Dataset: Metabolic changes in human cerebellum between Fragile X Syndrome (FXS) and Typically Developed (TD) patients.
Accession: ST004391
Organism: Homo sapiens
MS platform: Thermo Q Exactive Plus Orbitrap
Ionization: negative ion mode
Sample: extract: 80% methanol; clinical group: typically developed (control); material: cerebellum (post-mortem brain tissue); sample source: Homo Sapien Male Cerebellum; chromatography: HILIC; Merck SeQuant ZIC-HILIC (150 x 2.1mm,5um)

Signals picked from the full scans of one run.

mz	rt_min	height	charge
236.005	7.27	5.0e4	-
166.012	7.29	7.9e4	-
164.038	7.29	2.9e4	-
138.940	7.29	2.7e4	-
335.050	7.29	2.7e4	-
240.888	7.29	2.4e4	-
172.105	7.29	2.4e4	-
189.003	7.32	3.6e4	-
182.931	7.32	2.4e4	-
114.933	7.34	2.0e5	-
102.055	7.34	1.3e5	-
204.913	7.34	3.7e4	-
146.965	7.37	2.1e5	-
116.923	7.37	3.2e4	-
219.992	7.37	2.3e4	-
244.167	7.39	4.1e4	-
200.895	7.39	3.8e4	-
216.869	7.39	3.3e4	-
201.088	7.39	3.2e4	-
202.943	7.39	3.0e4	-
94.029	7.39	2.6e4	-
80.915	7.41	8.5e4	-
344.969	7.41	8.3e4	1
193.942	7.41	4.5e4	-
191.056	7.41	4.3e4	-
97.039	7.41	3.4e4	-
147.029	7.41	2.8e4	-
417.083	7.41	2.5e4	1
267.025	7.42	5.4e4	1
178.843	7.44	1.0e5	-
180.841	7.44	9.8e4	-
270.946	7.44	3.9e4	-
272.944	7.44	3.7e4	-
142.916	7.44	3.7e4	-
140.918	7.44	3.6e4	-
696.145	7.44	3.1e4	-
155.070	7.44	2.9e4	-
78.918	7.46	8.1e4	-
136.896	7.46	5.7e4	-
262.996	7.46	3.7e4	-
290.991	7.46	2.7e4	-
288.993	7.46	2.4e4	-
252.055	7.49	1.0e5	1
260.998	7.49	4.1e4	-
224.013	7.49	2.5e4	-
138.889	7.51	1.6e5	-
664.119	7.51	6.3e4	1
220.049	7.51	4.4e4	-
126.899	7.51	4.2e4	-
228.000	7.51	3.9e4	-
263.071	7.51	3.3e4	-
152.071	7.51	2.5e4	-
157.862	7.54	1.3e5	-
176.836	7.54	1.1e5	-
156.865	7.54	1.0e5	-
131.035	7.54	1.0e5	-
199.804	7.54	9.5e4	-
130.040	7.54	8.6e4	-
315.855	7.54	7.4e4	1
253.794	7.54	7.2e4	1
151.873	7.54	7.1e4	-
270.797	7.54	7.1e4	-
91.029	7.54	6.8e4	-
150.066	7.54	6.7e4	-
105.045	7.54	6.2e4	-
234.820	7.54	6.1e4	-
186.078	7.54	5.9e4	-
147.067	7.54	5.5e4	-
175.062	7.54	5.1e4	-
182.861	7.54	4.2e4	-
173.117	7.54	3.6e4	-
255.822	7.54	3.3e4	-
202.073	7.54	3.3e4	-
346.883	7.54	3.0e4	-
347.880	7.54	2.9e4	-
228.089	7.54	2.6e4	-
110.894	7.54	2.4e4	-
234.803	7.54	2.4e4	-
380.882	7.54	2.3e4	1
164.839	7.56	2.1e5	-
197.807	7.56	1.8e5	-
195.810	7.56	1.4e5	-
154.868	7.56	1.4e5	-
200.806	7.56	1.4e5	-
92.927	7.56	1.3e5	-
198.809	7.56	1.2e5	-
246.057	7.56	1.1e5	1
166.834	7.56	1.0e5	-
94.924	7.56	1.0e5	-
144.865	7.56	9.0e4	-
180.859	7.56	8.1e4	-
202.803	7.56	7.2e4	-
146.862	7.56	6.9e4	-
178.858	7.56	6.0e4	-
177.859	7.56	5.9e4	-
189.861	7.56	5.9e4	-
191.858	7.56	5.3e4	-
174.860	7.56	5.2e4	-
272.794	7.56	4.9e4	-
239.030	7.56	4.9e4	-
136.885	7.56	4.6e4	-
174.886	7.56	4.5e4	-
168.831	7.56	4.4e4	-
108.898	7.56	4.1e4	-
145.061	7.56	3.7e4	-
169.833	7.56	3.6e4	-
176.858	7.56	3.3e4	-
182.856	7.56	3.1e4	-
171.831	7.56	2.8e4	-
271.797	7.56	2.7e4	-
272.968	7.56	2.6e4	-
179.856	7.56	2.6e4	-
230.801	7.56	2.5e4	-
180.855	7.56	2.3e4	-
226.012	7.56	5.1e4	-
228.993	7.58	1.6e5	-
343.886	7.58	1.6e5	1
167.833	7.58	1.1e5	-
144.875	7.58	4.9e4	-
257.820	7.58	4.0e4	1
175.839	7.58	3.0e4	-
74.961	7.58	2.8e4	-
247.040	7.59	1.4e5	1
84.008	7.61	2.0e5	-
134.900	7.61	7.6e4	-
215.032	7.61	4.5e4	-
134.902	7.61	4.3e4	-
208.985	7.61	3.7e4	-
119.034	7.61	3.5e4	-
179.859	7.61	2.8e4	-
209.066	7.63	6.2e4	-
203.053	7.63	6.0e4	-
119.946	7.63	5.0e4	-
190.858	7.63	3.7e4	-
169.086	7.63	3.6e4	-
200.173	7.63	3.0e4	-
147.029	7.63	2.7e4	-
148.891	7.63	2.7e4	-
189.077	7.66	4.9e4	-
123.901	7.66	2.6e4	-
132.056	7.68	2.1e5	-
131.035	7.68	1.1e5	-
91.029	7.68	9.3e4	-
175.062	7.68	7.6e4	-
120.056	7.68	7.5e4	-
92.024	7.68	7.3e4	-
118.040	7.68	7.2e4	-
133.051	7.68	7.1e4	-
121.051	7.68	6.6e4	-
130.040	7.68	6.6e4	-
280.997	7.68	6.3e4	1
186.078	7.68	5.9e4	-
107.024	7.68	5.2e4	-
147.067	7.68	5.0e4	-
275.054	7.68	4.5e4	-
172.062	7.68	4.4e4	-
146.071	7.68	3.7e4	-
187.061	7.68	3.5e4	-
200.895	7.68	3.3e4	-
116.923	7.68	3.3e4	-
201.077	7.68	2.9e4	-
144.056	7.68	2.9e4	-
228.089	7.68	2.5e4	-
290.089	7.71	1.1e5	1
90.922	7.71	9.4e4	-
244.067	7.71	5.8e4	-
245.125	7.71	3.9e4	-
308.992	7.71	3.2e4	-
101.034	7.71	2.8e4	-
149.046	7.71	2.8e4	-
240.888	7.71	2.6e4	-
327.003	7.71	2.5e4	-
216.869	7.71	2.4e4	-
92.928	7.73	1.4e5	-
161.913	7.73	8.2e4	-
156.920	7.73	3.3e4	-
122.966	7.73	3.3e4	-
204.913	7.73	2.5e4	-
272.063	7.76	1.5e5	1
189.087	7.76	1.3e5	-
136.051	7.76	7.7e4	-
163.062	7.76	7.5e4	-
134.035	7.76	6.9e4	-
122.035	7.76	6.4e4	-
82.029	7.76	5.8e4	-
105.045	7.76	5.1e4	-
124.051	7.76	4.6e4	-
177.077	7.76	4.3e4	-
230.067	7.76	4.0e4	-
201.906	7.76	4.0e4	-
138.066	7.76	3.9e4	-
206.046	7.76	3.8e4	-
125.035	7.76	3.7e4	-
110.035	7.76	3.2e4	-
196.903	7.76	3.0e4	-
213.089	7.76	2.8e4	-
96.976	7.76	2.7e4	-
97.039	7.76	2.7e4	-
74.992	7.76	2.4e4	-
146.965	7.78	1.8e5	-
91.930	7.78	6.0e4	-
161.056	7.78	5.9e4	-
198.078	7.78	4.1e4	-
138.909	7.78	4.0e4	-
116.932	7.78	3.6e4	-
330.081	7.78	3.2e4	-
184.062	7.78	2.9e4	-
102.018	7.78	2.8e4	-
91.021	7.80	2.2e5	-
84.008	7.80	2.0e5	-
240.871	7.80	1.8e5	-
74.023	7.80	1.3e5	-
237.871	7.80	1.2e5	-
195.905	7.80	1.1e5	-
325.089	7.80	5.5e4	1
357.013	7.80	5.1e4	-
192.911	7.80	4.0e4	-
308.956	7.80	4.0e4	-
206.163	7.80	3.4e4	-
116.923	7.80	3.3e4	-
408.024	7.80	3.2e4	1
132.922	7.80	3.0e4	-
140.032	7.80	3.0e4	-
180.025	7.80	2.7e4	-
94.992	7.80	2.3e4	-
302.073	7.83	1.9e5	1
242.052	7.83	8.6e4	-
193.976	7.83	5.7e4	-
158.043	7.83	5.5e4	-
328.125	7.83	5.5e4	1
300.130	7.83	4.9e4	1
315.011	7.83	4.6e4	-
295.025	7.83	3.9e4	-
257.953	7.83	2.9e4	-
131.045	7.83	2.8e4	-
293.029	7.83	1.1e5	-
412.088	7.83	3.4e4	-
235.961	7.83	3.3e4	-
155.975	7.85	2.2e5	-
191.981	7.85	1.4e5	-
217.976	7.85	1.4e5	-
115.920	7.85	1.3e5	-
173.986	7.85	1.0e5	-
245.114	7.85	7.4e4	1
239.871	7.85	7.3e4	-
179.055	7.85	4.1e4	-
257.969	7.85	4.0e4	-
219.991	7.85	3.9e4	-
72.008	7.85	3.8e4	-
329.139	7.85	3.4e4	-
232.094	7.85	3.3e4	-
200.973	7.85	2.8e4	-
101.933	7.85	2.8e4	-
358.136	7.86	6.5e4	-
310.078	7.88	1.7e5	-
329.040	7.88	7.0e4	-
288.120	7.88	5.5e4	1
424.099	7.88	5.2e4	-
239.077	7.88	5.1e4	-
404.105	7.88	4.6e4	1
143.034	7.88	3.2e4	-
269.024	7.88	2.6e4	-
426.094	7.88	2.5e4	-
295.103	7.88	2.4e4	-
460.168	7.88	4.1e4	1
287.077	7.88	3.3e4	-
331.036	7.88	2.9e4	-
271.103	7.90	1.9e5	1
292.068	7.90	9.3e4	-
305.040	7.90	3.6e4	-
217.119	7.90	3.3e4	-
192.036	7.90	3.0e4	-
156.066	7.90	2.6e4	-
111.044	7.90	2.5e4	-
164.954	7.90	2.3e4	-
311.082	7.91	2.3e4	-
305.096	7.91	2.2e4	-
125.000	7.92	1.5e5	-
191.067	7.92	9.5e4	-
269.980	7.92	7.7e4	-
175.072	7.92	6.9e4	-
309.094	7.92	3.0e4	-
589.162	7.92	2.3e4	-
436.110	7.93	5.2e4	1
228.990	7.95	6.3e4	-
307.114	7.95	3.8e4	1
102.018	7.95	2.5e4	-
472.121	7.95	2.4e4	1
436.165	7.95	8.4e4	1
231.986	7.95	4.0e4	-
311.038	7.95	3.3e4	-
215.039	7.97	2.0e5	-
139.983	7.97	8.3e4	-
78.958	7.97	5.2e4	-
253.131	7.97	4.2e4	1
203.982	7.97	3.8e4	-
452.139	7.97	3.8e4	-
109.076	7.97	3.4e4	-
110.999	7.97	3.1e4	-
172.142	7.97	2.8e4	-
676.323	7.97	2.7e4	-
341.051	7.98	8.4e4	1
262.135	7.98	3.6e4	-
335.065	7.98	2.6e4	-
140.939	8.00	1.3e5	-
203.992	8.00	4.1e4	-
247.963	8.00	3.8e4	-
185.997	8.00	3.7e4	-
97.027	8.00	3.7e4	-
601.173	8.00	3.4e4	-
199.097	8.00	2.9e4	-
168.102	8.00	2.4e4	-
654.341	8.00	8.1e4	1
256.096	8.02	1.9e5	1
341.150	8.02	1.7e5	-
392.202	8.02	1.3e5	1
157.086	8.02	1.3e5	-
88.036	8.02	1.2e5	-
131.058	8.02	1.0e5	-
88.042	8.02	7.6e4	-
90.043	8.02	7.1e4	-
785.411	8.02	5.0e4	-
450.117	8.02	4.8e4	-
523.271	8.02	4.5e4	1
136.051	8.02	4.5e4	-
145.086	8.02	4.2e4	-
150.066	8.02	4.0e4	-
88.012	8.02	3.9e4	-
414.171	8.02	3.2e4	-
88.065	8.02	3.0e4	-
155.070	8.02	2.9e4	-
170.081	8.02	2.9e4	-
545.254	8.02	2.8e4	-
602.173	8.02	2.5e4	1
197.154	8.02	2.3e4	-
448.121	8.02	1.2e5	-
472.179	8.02	8.7e4	-
406.099	8.02	3.2e4	-
540.217	8.02	3.0e4	1
242.080	8.02	2.7e4	-
197.021	8.04	1.6e5	-
304.079	8.04	1.0e5	1
88.042	8.04	9.9e4	-
206.030	8.04	8.6e4	-
230.987	8.04	8.4e4	1
168.017	8.04	6.4e4	-
449.119	8.04	5.0e4	-
317.052	8.04	4.5e4	-
120.056	8.04	4.3e4	-
302.101	8.04	4.0e4	-
261.979	8.04	3.9e4	-
214.044	8.04	3.2e4	-
649.305	8.04	3.2e4	1
299.088	8.05	2.0e5	-
191.019	8.07	1.6e5	-
310.126	8.07	1.6e5	1
287.054	8.07	1.5e5	1
231.098	8.07	1.5e5	-
342.152	8.07	8.5e4	1
130.055	8.07	5.1e4	-
161.970	8.07	3.4e4	-
275.030	8.07	2.7e4	-
319.047	8.07	2.2e4	-
274.078	8.07	9.6e4	-
226.048	8.07	3.1e4	-
187.965	8.09	2.8e4	-
311.008	8.09	2.6e4	-
218.078	8.12	5.2e4	-
374.032	8.12	3.1e4	-
110.024	8.12	2.4e4	-
125.017	8.12	2.3e4	-
138.019	8.12	2.3e4	-
463.121	8.12	4.2e4	-
451.165	8.12	2.9e4	-
132.056	8.14	1.5e5	-
325.126	8.14	1.4e5	1
277.059	8.14	7.8e4	-
148.051	8.14	7.8e4	-
163.061	8.14	7.0e4	-
134.035	8.14	5.1e4	-
122.035	8.14	5.0e4	-
332.051	8.14	3.7e4	-
110.999	8.14	2.6e4	-
230.039	8.14	9.5e4	-
357.152	8.14	8.6e4	1
314.088	8.14	6.5e4	-
478.121	8.14	4.3e4	-
402.165	8.14	4.0e4	1
487.178	8.14	3.7e4	1
381.110	8.14	2.9e4	-
278.982	8.16	1.1e5	1
356.150	8.16	5.7e4	-
466.165	8.16	2.9e4	-
347.060	8.16	2.9e4	-
133.065	8.16	2.4e4	-
336.106	8.17	3.0e4	-
208.985	8.19	1.9e5	-
161.913	8.19	7.8e4	-
493.121	8.19	6.7e4	1
132.922	8.19	6.2e4	-
